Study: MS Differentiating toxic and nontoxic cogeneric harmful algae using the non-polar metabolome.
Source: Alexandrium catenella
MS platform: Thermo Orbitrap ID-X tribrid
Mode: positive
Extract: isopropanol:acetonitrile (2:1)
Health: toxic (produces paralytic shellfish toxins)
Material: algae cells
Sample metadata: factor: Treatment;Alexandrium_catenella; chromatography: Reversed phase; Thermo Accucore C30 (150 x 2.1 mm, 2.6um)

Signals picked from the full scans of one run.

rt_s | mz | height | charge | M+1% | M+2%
407 | 857.706 | 8.1e5 | - | - | -
407 | 1120.800 | 7.5e5 | 1 | 91 | 34
407 | 953.606 | 6.7e5 | 1 | 92 | -
407 | 938.780 | 6.3e5 | - | - | -
407 | 844.646 | 5.6e5 | 1 | 50 | -
407 | 830.687 | 4.7e5 | - | - | -
407 | 372.319 | 4.5e5 | - | - | -
407 | 837.661 | 4.5e5 | - | - | -
407 | 1044.822 | 3.8e5 | - | - | -
407 | 1005.620 | 3.6e5 | - | - | -
408 | 988.739 | 3.3e6 | 1 | 80 | 34
408 | 920.677 | 3.1e6 | 1 | 67 | -
408 | 854.687 | 2.7e6 | 1 | 63 | -
408 | 978.754 | 1.9e6 | 1 | 87 | 25
408 | 1852.274 | 1.8e6 | 1 | 131 | 63
408 | 766.656 | 1.4e6 | 1 | 44 | -
408 | 974.723 | 1.3e6 | 1 | 73 | -
408 | 944.754 | 1.2e6 | 1 | 48 | -
408 | 876.729 | 1.2e6 | 1 | 82 | -
408 | 973.703 | 1.2e6 | - | - | -
408 | 924.766 | 1.1e6 | 1 | 62 | -
408 | 988.818 | 9.6e5 | 1 | 83 | -
408 | 647.459 | 8.9e5 | 1 | 29 | -
408 | 904.703 | 8.6e5 | - | - | -
408 | 996.823 | 7.7e5 | 1 | 93 | -
408 | 1216.932 | 6.3e5 | - | - | -
408 | 985.703 | 6.2e5 | - | - | -
408 | 924.632 | 6.1e5 | - | - | -
408 | 958.692 | 6.0e5 | - | - | -
408 | 940.827 | 5.1e5 | - | - | -
408 | 961.751 | 4.9e5 | - | - | -
408 | 1517.421 | 4.7e5 | 1 | 114 | -
408 | 885.718 | 4.6e5 | - | - | -
408 | 641.457 | 4.5e5 | - | - | -
408 | 1006.623 | 4.3e5 | - | - | -
408 | 941.843 | 3.9e5 | - | - | -
408 | 974.744 | 4.0e6 | 1 | 62 | 15
408 | 740.640 | 2.2e6 | 1 | 50 | -
408 | 924.730 | 1.7e6 | 1 | 93 | -
408 | 173.449 | 1.4e6 | - | - | -
408 | 508.545 | 1.2e6 | 1 | 40 | -
408 | 986.766 | 1.1e6 | 1 | 57 | 28
408 | 1824.322 | 8.6e5 | - | - | -
408 | 917.579 | 8.3e5 | 1 | 53 | -
408 | 810.719 | 7.9e5 | 1 | 36 | -
408 | 834.652 | 7.3e5 | - | - | -
408 | 751.562 | 5.8e5 | - | - | -
408 | 1010.838 | 5.5e5 | - | - | -
408 | 854.745 | 5.1e5 | - | - | -
408 | 880.703 | 4.2e5 | - | - | -
408 | 859.702 | 4.0e5 | - | - | -
409 | 898.714 | 9.7e5 | - | - | -
409 | 943.742 | 5.0e5 | - | - | -
409 | 595.650 | 3.7e5 | - | - | -
409 | 1045.793 | 3.6e5 | - | - | -
409 | 887.568 | 3.4e6 | 1 | 51 | -
409 | 1232.964 | 2.1e6 | 1 | 84 | 33
409 | 371.316 | 1.8e6 | - | - | -
409 | 914.746 | 1.4e6 | - | - | -
409 | 931.701 | 1.3e6 | - | - | -
409 | 890.745 | 8.9e5 | - | - | -
409 | 969.759 | 8.8e5 | - | - | -
409 | 954.776 | 6.3e5 | 1 | 92 | -
409 | 1020.823 | 6.2e5 | - | - | -
409 | 848.698 | 5.4e5 | - | - | -
409 | 991.721 | 4.6e5 | - | - | -
409 | 680.480 | 4.6e5 | - | - | -
409 | 795.669 | 4.4e5 | - | - | -
409 | 537.535 | 3.6e5 | - | - | -
410 | 1065.852 | 1.4e6 | - | - | -
410 | 1149.758 | 1.2e6 | 1 | 87 | 34
410 | 1008.765 | 1.0e6 | 1 | 63 | -
410 | 979.700 | 8.0e5 | - | - | -
410 | 996.779 | 6.9e5 | - | - | -
410 | 964.760 | 6.1e5 | - | - | -
410 | 1175.773 | 3.7e5 | - | - | -
411 | 1044.771 | 3.9e6 | 1 | 62 | 26
411 | 976.760 | 2.6e6 | 1 | 87 | 18
411 | 619.527 | 1.8e6 | 1 | 50 | -
411 | 392.288 | 1.7e6 | - | - | -
411 | 1216.066 | 1.2e6 | - | - | -
411 | 1079.868 | 9.2e5 | 1 | 26 | -
411 | 579.535 | 9.2e5 | - | - | -
411 | 750.559 | 9.0e5 | - | - | -
411 | 1090.865 | 8.5e5 | 1 | 85 | -
411 | 1084.854 | 8.1e5 | 1 | 81 | -
411 | 860.633 | 7.5e5 | 2 | 91 | -
411 | 1627.116 | 6.9e5 | 1 | 90 | 40
411 | 1104.880 | 6.4e5 | 1 | 79 | -
411 | 1029.795 | 6.2e5 | - | - | -
411 | 361.222 | 6.0e5 | - | - | -
411 | 875.717 | 5.9e5 | - | - | -
411 | 458.420 | 5.3e5 | - | - | -
411 | 918.776 | 4.6e5 | - | - | -
411 | 1021.305 | 4.5e5 | - | - | -
411 | 858.715 | 4.4e5 | - | - | -
411 | 1012.781 | 4.3e5 | - | - | -
411 | 956.703 | 4.2e5 | - | - | -
411 | 982.719 | 4.1e5 | - | - | -
411 | 981.716 | 3.9e5 | - | - | -
411 | 1008.310 | 3.7e5 | - | - | -
411 | 1536.180 | 3.6e5 | - | - | -
411 | 974.838 | 3.6e5 | - | - | -
411 | 1005.716 | 2.7e6 | 1 | 70 | 24
411 | 537.572 | 2.7e6 | 1 | 37 | -
411 | 624.677 | 2.2e6 | - | - | -
411 | 1007.289 | 1.9e6 | 1 | 80 | 60
411 | 958.750 | 1.6e6 | 1 | 87 | -
411 | 968.770 | 1.5e6 | 1 | 65 | -
411 | 1070.838 | 1.4e6 | 1 | 71 | 41
411 | 638.692 | 1.4e6 | 1 | 42 | -
411 | 886.714 | 1.0e6 | 1 | 42 | -
411 | 1021.791 | 9.3e5 | - | - | -
411 | 640.588 | 9.1e5 | 1 | 36 | -
411 | 913.712 | 8.8e5 | - | - | -
411 | 860.698 | 7.7e5 | - | - | -
411 | 930.776 | 6.8e5 | 1 | 69 | -
411 | 904.761 | 6.7e5 | 1 | 66 | -
411 | 1055.810 | 6.3e5 | - | - | -
411 | 770.687 | 6.1e5 | - | - | -
411 | 338.342 | 5.5e5 | - | - | -
411 | 834.682 | 5.4e5 | - | - | -
411 | 835.686 | 5.1e5 | - | - | -
411 | 1075.742 | 4.2e5 | - | - | -
411 | 1202.917 | 3.9e5 | - | - | -
411 | 944.791 | 3.8e5 | - | - | -
412 | 1122.785 | 3.5e6 | 1 | 70 | 28
412 | 1176.902 | 3.3e6 | 1 | 74 | 26
412 | 954.755 | 2.5e6 | 1 | 62 | -
412 | 889.632 | 1.2e6 | 1 | 58 | -
412 | 1031.731 | 1.0e6 | 1 | 66 | -
412 | 796.703 | 1.0e6 | 1 | 64 | -
412 | 910.750 | 9.2e5 | 1 | 67 | -
412 | 896.677 | 8.0e5 | - | - | -
412 | 861.701 | 6.9e5 | - | - | -
412 | 829.675 | 6.2e5 | - | - | -
412 | 1096.854 | 6.0e5 | 1 | 63 | -
412 | 890.687 | 5.8e5 | 1 | 70 | -
412 | 1218.366 | 4.2e5 | 1 | 109 | -
412 | 1592.439 | 3.9e5 | - | - | -
412 | 940.739 | 3.7e5 | - | - | -
412 | 870.661 | 1.2e6 | - | - | -
412 | 874.713 | 1.1e6 | - | - | -
412 | 838.713 | 8.5e5 | 1 | 43 | -
412 | 1196.834 | 7.5e5 | 1 | 98 | -
412 | 898.750 | 4.4e5 | - | - | -
413 | 946.692 | 9.7e5 | 1 | 76 | -
413 | 1148.821 | 5.7e5 | - | - | -
413 | 963.708 | 4.1e5 | - | - | -
413 | 1749.304 | 3.0e6 | 1 | 115 | 86
413 | 859.655 | 1.5e6 | - | - | -
413 | 1852.354 | 1.2e6 | 1 | 67 | -
413 | 1754.260 | 1.1e6 | 1 | 108 | 84
413 | 922.692 | 9.8e5 | 1 | 69 | 42
413 | 977.743 | 4.8e5 | - | - | -
413 | 881.684 | 4.2e5 | 1 | 65 | -
414 | 876.729 | 3.9e6 | 1 | 56 | 14
414 | 888.708 | 3.7e6 | 1 | 46 | 15
414 | 826.714 | 3.6e6 | 1 | 45 | 17
414 | 994.771 | 2.8e6 | 1 | 85 | 24
414 | 842.687 | 2.1e6 | 1 | 66 | 22
414 | 850.713 | 2.0e6 | 1 | 54 | -
414 | 1652.212 | 1.8e6 | 1 | 151 | 86
414 | 942.755 | 1.3e6 | 1 | 44 | -
414 | 874.692 | 1.1e6 | 1 | 70 | -
414 | 821.649 | 1.1e6 | - | - | -
414 | 960.823 | 1.1e6 | 1 | 74 | -
414 | 868.703 | 9.3e5 | 1 | 43 | -
414 | 873.672 | 9.1e5 | - | - | -
414 | 1003.770 | 9.0e5 | - | - | -
414 | 541.425 | 8.2e5 | - | - | -
414 | 946.807 | 5.9e5 | - | - | -
414 | 1022.753 | 5.7e5 | - | - | -
414 | 1178.866 | 4.7e5 | 1 | 71 | -
414 | 887.753 | 4.3e5 | - | - | -
414 | 1029.784 | 3.7e5 | - | - | -
414 | 887.734 | 3.6e5 | - | - | -
414 | 928.739 | 2.0e6 | 1 | 70 | -
414 | 890.745 | 1.4e6 | 1 | 41 | -
414 | 1064.849 | 1.4e6 | - | - | -
414 | 912.766 | 1.3e6 | 1 | 46 | -
414 | 820.646 | 1.2e6 | - | - | -
414 | 808.645 | 1.0e6 | 1 | 38 | -
414 | 1078.865 | 8.8e5 | - | - | -
414 | 770.630 | 8.3e5 | 1 | 40 | -
414 | 1052.792 | 7.9e5 | 1 | 52 | -
414 | 853.574 | 7.7e5 | 1 | 75 | -
414 | 974.838 | 7.6e5 | - | - | -
414 | 926.781 | 7.5e5 | 1 | 74 | -
414 | 846.661 | 7.4e5 | - | - | -
414 | 896.792 | 6.1e5 | - | - | -
414 | 905.588 | 5.8e5 | 1 | 64 | -
414 | 765.578 | 5.4e5 | - | - | -
414 | 1850.936 | 3.8e5 | - | - | -
415 | 908.734 | 3.6e6 | 1 | 60 | -
415 | 1166.865 | 2.3e6 | 1 | 73 | 36
415 | 1010.781 | 1.8e6 | 1 | 92 | -
415 | 978.812 | 1.1e6 | 1 | 67 | -
415 | 953.763 | 7.2e5 | - | - | -
415 | 831.670 | 6.9e5 | - | - | -
